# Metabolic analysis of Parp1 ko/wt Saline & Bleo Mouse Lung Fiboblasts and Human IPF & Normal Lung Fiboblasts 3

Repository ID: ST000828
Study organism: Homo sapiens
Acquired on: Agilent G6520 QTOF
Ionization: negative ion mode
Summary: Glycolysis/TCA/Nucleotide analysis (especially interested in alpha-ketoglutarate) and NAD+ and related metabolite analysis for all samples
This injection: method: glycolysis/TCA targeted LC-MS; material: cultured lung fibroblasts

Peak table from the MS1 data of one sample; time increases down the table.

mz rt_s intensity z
259.920 2083 4.4e2 -
305.244 2085 6.2e2 -
151.049 2085 6.2e2 -
271.082 2085 5.7e2 -
303.235 2085 5.6e2 -
365.029 2085 5.5e2 -
288.903 2086 5.6e2 -
345.007 2086 4.7e2 -
298.999 2087 9.1e2 -
242.173 2087 6.5e2 -
999.011 2087 4.9e2 -
211.066 2087 4.8e2 -
223.017 2088 6.0e2 -
280.981 2089 4.7e2 -
1006.976 2090 5.2e2 -
312.905 2091 8.0e2 -
130.994 2094 4.5e2 -
968.993 2095 6.1e2 -
